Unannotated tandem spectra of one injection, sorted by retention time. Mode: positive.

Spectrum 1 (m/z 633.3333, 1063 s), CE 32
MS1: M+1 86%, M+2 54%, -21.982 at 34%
low abundance (<10%): 178.9315 283.2846 148.9750 201.0438 587.3221 282.2788 302.7963 329.1083 614.6169 252.2645 253.2703 327.0946 268.9612 399.2105 379.1480 82.0652 130.9635 52.9927. less abundant (10-50%): 264.2691 265.2715 196.9421 266.2710 419.1420. abundant (>50%): 347.1181.

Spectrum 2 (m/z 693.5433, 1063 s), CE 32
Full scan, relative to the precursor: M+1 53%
low abundance (<10%): 184.0733 77.0548 353.2458 185.0788 341.3084 409.2675 146.9828 100.9462 162.9698. abundant (>50%): 693.5430.

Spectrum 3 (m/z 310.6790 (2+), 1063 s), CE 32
less abundant (10-50%): 191.8747 73.0465 241.0396 77.7993 107.0524 207.8730 348.1210 77.8083 91.0578 218.8671 294.9611 159.1253 296.9614 210.8844 57.0699 190.8719 225.8816 278.9439 132.9597. abundant (>50%): 209.8826 225.0431 72.9368 295.9571 208.8809 149.9851 263.9774.

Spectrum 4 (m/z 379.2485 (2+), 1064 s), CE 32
low abundance (<10%): 121.1014 347.1653 546.4169 369.7386 61.0283 81.0703 196.0257 548.4145 313.1826 140.0006. less abundant (10-50%): 145.0491 57.0702 236.9910 373.2037 127.0389 237.9909 69.0338 256.2632 71.0856 350.4108 547.4151 87.0438 109.0282 109.1011 370.2451 370.7395 93.0702 85.1015 254.9998 256.0014 265.2734 176.9724. abundant (>50%): 97.0287 85.0285 264.2689 177.9677.

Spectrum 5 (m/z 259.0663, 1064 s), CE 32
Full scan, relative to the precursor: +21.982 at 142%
low abundance (<10%): 201.0242 227.0497 201.8659 220.8808 183.0153 231.0368 203.8812 170.1172 213.0261 67.9348 212.9739 232.8888 102.9471 83.9297 58.0655. less abundant (10-50%): 185.0299 219.8750 218.8670 197.0306 167.0189. abundant (>50%): 215.0402 245.0509.

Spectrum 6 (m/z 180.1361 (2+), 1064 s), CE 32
low abundance (<10%): 134.9789 120.9800 163.0378 177.9930 149.9728 134.9546 67.9350 137.9730 106.9803 84.9599 93.9458 106.9635 104.9484 115.9680 100.9523 181.9875 132.9597 102.9686 165.9679 118.9488 101.9408 73.9561 146.9675 114.9492 105.9834. less abundant (10-50%): 163.9770 127.9561 133.9776 151.9871 83.9298 149.0235 159.9815 144.9588 91.9664 119.9609. abundant (>50%): 145.9666.

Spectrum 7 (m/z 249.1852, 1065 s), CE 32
low abundance (<10%): 233.1535 147.9918 189.0086 146.9749 96.9384 209.8773 163.0406 217.0138 220.9432 235.0244 127.9582 72.9369. abundant (>50%): 249.1862.

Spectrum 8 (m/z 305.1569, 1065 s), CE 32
low abundance (<10%): 234.8997 51.9403 242.9043 221.8844 216.8910 230.8670 84.9376 102.9483 217.8576 232.8841 277.8524 184.8638 236.8791 68.9428 183.8557 200.8564 185.8729 291.9614 272.9529 90.9767 276.8535 248.8774 259.1425 144.9582 218.9180 83.9298 276.9454. less abundant (10-50%): 220.8837 218.8682 202.8733 219.8752 290.9631 201.8654 67.9351 203.8798. abundant (>50%): 305.1580.

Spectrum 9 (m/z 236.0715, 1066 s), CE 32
low abundance (<10%): 82.9452 192.9185 121.9761 173.9724 101.9402 89.9511 190.0390 118.9430 90.9762 198.9271 222.9549 104.9485. less abundant (10-50%): 176.0222 125.9715 108.9594 130.9431 51.9405 207.9664 221.9559 175.9968 80.9478 83.9301 127.9675 106.9640 189.9573 193.9958 105.0336 75.9359 208.0491 119.9515 106.9440 144.9572 132.9587 222.0292. abundant (>50%): 107.9618 174.0053.

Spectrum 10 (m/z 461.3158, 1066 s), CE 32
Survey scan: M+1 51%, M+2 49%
low abundance (<10%): 51.2540. abundant (>50%): 425.3393 461.3154.

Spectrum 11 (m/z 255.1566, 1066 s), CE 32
less abundant (10-50%): 241.0382 223.0952 196.9569 223.1353 216.8920 227.0266 98.9844 200.8960 125.0272 199.1343 75.9356. abundant (>50%): 87.0799 80.9477 76.9332 212.8817.

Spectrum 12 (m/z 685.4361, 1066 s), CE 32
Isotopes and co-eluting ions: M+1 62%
low abundance (<10%): 264.2672 184.0734 266.2741 283.2792 344.3254 80.9472. less abundant (10-50%): 265.2708. abundant (>50%): 685.4337.

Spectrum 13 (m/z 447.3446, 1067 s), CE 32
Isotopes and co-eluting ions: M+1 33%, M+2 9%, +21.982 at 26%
low abundance (<10%): 149.0242 321.2024 165.0908 111.8443 91.0549 80.9477 184.0730. abundant (>50%): 447.3457.

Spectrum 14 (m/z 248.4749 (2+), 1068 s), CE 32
less abundant (10-50%): 233.1550 99.0441 146.9754 236.4555 234.0301 220.4443 189.0068 147.9906 289.9187 186.0085 235.0193 227.9539 217.0090 193.9957 218.8680 132.7761 134.1194 439.7820 372.2798 188.0906 220.0431 62.0410 122.1671 137.7251. abundant (>50%): 227.4508 159.0641 188.0228.

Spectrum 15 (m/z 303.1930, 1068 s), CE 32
low abundance (<10%): 202.8836 214.8783 51.9407. less abundant (10-50%): 275.8544 80.9482 256.8915 232.8970 257.8432 199.8738 217.8844 230.8765 231.8752 288.9748 219.8861 271.1532 260.8906 90.9768 274.8476 247.8627 201.8839 256.8382 185.8756 226.8855 240.9099 67.9351. abundant (>50%): 218.8890 274.9048 216.8746 200.8793 244.8902.

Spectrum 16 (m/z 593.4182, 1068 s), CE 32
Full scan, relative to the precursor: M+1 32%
low abundance (<10%): 211.0954 405.3106 65.9313 302.7871. abundant (>50%): 593.4178.

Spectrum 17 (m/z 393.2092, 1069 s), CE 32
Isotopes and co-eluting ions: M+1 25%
low abundance (<10%): 266.9867 349.4122 80.9474 268.8184 117.0664 353.1784 73.9174. abundant (>50%): 393.2063.

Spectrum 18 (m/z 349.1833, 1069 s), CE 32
low abundance (<10%): 272.9825 320.9598 302.9467 200.8795 218.8910 216.8734 139.0147 64.9773 80.9473 217.8786 232.9051 63.9916. abundant (>50%): 349.1831.

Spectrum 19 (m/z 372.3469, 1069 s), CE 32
low abundance (<10%): 311.9365 221.8854 80.9482 259.0030 90.9773 219.8676 306.9364 283.3319 199.0034 125.0016 324.9577 57.0703 356.0713 337.9651 202.8699 218.8648 197.8248 286.0135 220.8803 277.0110 97.1008. less abundant (10-50%): 184.0737 372.3486 323.9526 305.9439 86.0969 203.8757. abundant (>50%): 283.2629.

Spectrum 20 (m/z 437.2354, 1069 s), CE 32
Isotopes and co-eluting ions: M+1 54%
low abundance (<10%): 83.8985 227.2109 51.9407 51.9594. abundant (>50%): 437.2346.

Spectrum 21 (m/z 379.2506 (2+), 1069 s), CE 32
low abundance (<10%): 67.0544 57.0704 81.0699 237.9948 372.2821 79.0542 341.4066 107.0859 354.2721 479.3033 69.0706 109.1013 493.2475 242.6102 255.0076 214.9406 260.1376 196.9313 78.1977. less abundant (10-50%): 256.0035 370.7441 184.0735 369.7448 350.4075 104.1073 264.2693 86.0961 363.2729 93.0698 386.2581 95.0857 434.1724 347.1678. abundant (>50%): 370.2458.

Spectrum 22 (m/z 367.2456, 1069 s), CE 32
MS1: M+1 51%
low abundance (<10%): 204.8735 320.9255 302.7767 308.2654 332.9694 190.8729. less abundant (10-50%): 338.9330 220.8705. abundant (>50%): 367.2467.

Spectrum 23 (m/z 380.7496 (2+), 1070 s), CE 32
low abundance (<10%): 380.7480 100.1120 496.2397 124.9998 370.7382 293.6571 104.1065 264.2653 57.0704 79.0546 78.3461 541.1331 93.0701 95.0853 101.1702. less abundant (10-50%): 371.7432 371.2465 259.0040 86.0967 372.2451 293.1505 294.1519. abundant (>50%): 184.0734.

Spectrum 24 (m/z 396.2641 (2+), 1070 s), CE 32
low abundance (<10%): 300.1586 259.0013 293.6534 496.2476 125.0002 264.2685 380.2507 93.0704 387.7561 558.4196 95.0856 104.1071 57.0701 185.0762 294.6600 256.0013 81.0703 258.0037 67.0544 286.6463 287.1514 286.1440 60.0810 300.6601 370.2432 387.2591 79.0539. less abundant (10-50%): 371.7452 371.2458 293.1519 370.7448 86.0966 294.1587 380.7498. abundant (>50%): 184.0735.

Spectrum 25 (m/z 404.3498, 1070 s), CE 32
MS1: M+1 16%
low abundance (<10%): 294.1525 371.2421 124.9998 185.0767 381.2557 277.0130 372.7480 388.2624 57.0699 102.0912 104.1068 293.1505 93.0696 60.0807 79.0541 67.0544 301.1605 274.9977 295.1567 81.0697 95.0853 71.0853 184.1027 260.0027 265.2734. less abundant (10-50%): 372.2452 259.0020 370.7365 86.0966 387.7585 380.7497 264.2681. abundant (>50%): 184.0735 404.3495 371.7448.

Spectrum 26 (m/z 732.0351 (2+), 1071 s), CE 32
low abundance (<10%): 520.5095 472.2841 471.7844 502.4984 125.0000 280.2632 258.0037 723.0302 185.0765 523.2634 462.7804 463.3070 472.7834 759.4966 884.4893 259.0017 521.5133 503.5021 364.9825. less abundant (10-50%): 732.0360 521.2650 104.1070 522.2646 264.2683. abundant (>50%): 184.0734.

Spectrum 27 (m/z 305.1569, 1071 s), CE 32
low abundance (<10%): 242.9056 51.9403 216.8905 230.8674 221.8829 84.9374 232.8816 217.8596 272.9536 200.8586 102.9478 236.8782 204.8841 185.8703 144.9566 277.8506 276.9493 183.8563 291.9651 220.8320 184.8646 218.9175 83.9296 248.8766. less abundant (10-50%): 202.8732 290.9633 219.8752 201.8654 67.9351 203.8795 234.8996. abundant (>50%): 305.1574 220.8838 218.8681.

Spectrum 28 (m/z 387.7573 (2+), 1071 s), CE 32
low abundance (<10%): 264.2677 300.1598 125.0003 293.6536 387.7569 496.2465 370.7362 380.7515 57.0702 104.1067 185.0767 93.0701 295.1595 60.0811 294.6617 286.1414 71.0856 79.0545 67.0543 362.2577 277.0161 95.0857 286.6469 300.6634 301.1582 81.0697 121.1012 370.2425. less abundant (10-50%): 371.7458 371.2493 293.1519 86.0965 294.1559 372.2453 259.0013. abundant (>50%): 184.0736.

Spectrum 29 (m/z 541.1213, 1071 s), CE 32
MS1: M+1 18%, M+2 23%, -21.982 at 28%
less abundant (10-50%): 302.8183 514.5767. abundant (>50%): 541.1245.

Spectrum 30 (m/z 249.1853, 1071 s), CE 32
low abundance (<10%): 146.9746 96.9378 114.9499 145.9664 140.9816 114.1290 117.8582. less abundant (10-50%): 233.1546. abundant (>50%): 249.1855.

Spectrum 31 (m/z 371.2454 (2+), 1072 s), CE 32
low abundance (<10%): 202.8735 311.2934 300.1590 310.9320 264.2729 125.0005 259.0020 256.0056 294.1606 293.6562 292.9212 324.9509 286.9326 162.9478 362.7654 180.9582 218.8687 286.1431 558.4195 185.0771 220.8834 93.0705 104.1069 312.2958 57.0703 60.0814 95.0859 203.8763 184.0395. less abundant (10-50%): 293.1518 86.0964 362.2614 304.9430 322.9537. abundant (>50%): 184.0735.

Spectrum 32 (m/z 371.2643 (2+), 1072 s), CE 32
low abundance (<10%): 322.9534 202.8734 264.2688 293.6531 124.9997 310.9328 362.7637 294.1576 300.1629 259.0037 180.9589 162.9470 185.0777 220.8804 218.8715 256.0023 558.4061 104.1077 324.9532 129.5252 312.2978 286.9317 292.9208 286.1455 71.0862 93.0706 95.0855 258.0000 57.0702 305.9413. less abundant (10-50%): 371.2601 293.1520 86.0965 362.2591 304.9419. abundant (>50%): 184.0735.

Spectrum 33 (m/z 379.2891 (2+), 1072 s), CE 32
low abundance (<10%): 95.0852 372.7786 363.7810 237.9947 81.0697 493.2474 434.1736 371.2401 461.3001 121.1002 196.9296 79.0543 71.0857 135.1170 67.0545 240.1575 255.0059 386.2599 57.0701 109.1011 354.7727 107.0859 260.1370 416.1638. less abundant (10-50%): 184.0734 256.0031 370.7455 369.7475 363.2747 372.2793 86.0962 93.0696 104.1068 354.2695 264.2679. abundant (>50%): 370.2453.

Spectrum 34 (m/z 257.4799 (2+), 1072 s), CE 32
less abundant (10-50%): 194.9778 217.8817 218.8834 125.0267 224.9879 140.0685 302.7784 146.9726 85.9464 197.9570 228.9851 200.9001 199.8771 227.4534 89.8125 401.2300 145.4382 136.9723 75.9029 56.3545. abundant (>50%): 210.9723 196.9558 180.9613 202.8867.

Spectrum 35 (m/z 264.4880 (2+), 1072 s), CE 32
low abundance (<10%): 229.4480 96.9372 218.4476 220.9438 241.8611 229.9511 128.9639 208.8818 74.9372 243.9657 209.8776 226.9562 227.5021 203.8821 210.8799 106.9582 218.8663 114.9475 206.8673 271.9065 82.0647 201.8648 184.0731 233.9648 57.9346 57.0702. less abundant (10-50%): 236.4566 234.4586 227.9525 146.9743 220.4451 234.9593 289.9167 236.9557 243.4652. abundant (>50%): 227.4513.

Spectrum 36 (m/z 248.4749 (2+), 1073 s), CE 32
less abundant (10-50%): 236.4580 159.0660 188.0211 220.4435 227.9520 146.9737 96.9375 229.4488 289.9192 217.0096 233.1564 235.0191 85.6770 54.6564 63.9049 52.2191 63.9133 56.0243 105.2349. abundant (>50%): 227.4518.

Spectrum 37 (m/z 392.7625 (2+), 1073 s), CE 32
less abundant (10-50%): 272.8095 268.9804 57.0693 67.3854 58.8560 72.8327. abundant (>50%): 149.0588 270.2784 266.9840 180.0449 149.0246.

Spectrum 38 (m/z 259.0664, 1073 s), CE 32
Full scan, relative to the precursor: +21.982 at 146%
low abundance (<10%): 201.8655 227.0496 231.0382 201.0236 183.0145 67.9348 203.8822 170.1166 213.0264 185.0626 51.9405 220.8803 199.0613 58.0653. less abundant (10-50%): 185.0298 197.0312 219.8766 218.8681 167.0191. abundant (>50%): 215.0403 245.0509.

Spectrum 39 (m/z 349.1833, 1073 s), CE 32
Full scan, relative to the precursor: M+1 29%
low abundance (<10%): 320.9587 272.9813 302.9482 200.8784 218.8893 216.8737 139.0152 321.9611 217.8853 113.9529. abundant (>50%): 349.1830.

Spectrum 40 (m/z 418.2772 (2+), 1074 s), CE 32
low abundance (<10%): 387.7603 295.7749 293.6550 121.0411. less abundant (10-50%): 371.7456 371.2468 370.7436 293.1512 294.1568 380.7461 372.2464 86.0962 380.2514. abundant (>50%): 184.0735.

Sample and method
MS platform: Thermo Q Exactive HF-X Orbitrap
Run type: pooled QC
Run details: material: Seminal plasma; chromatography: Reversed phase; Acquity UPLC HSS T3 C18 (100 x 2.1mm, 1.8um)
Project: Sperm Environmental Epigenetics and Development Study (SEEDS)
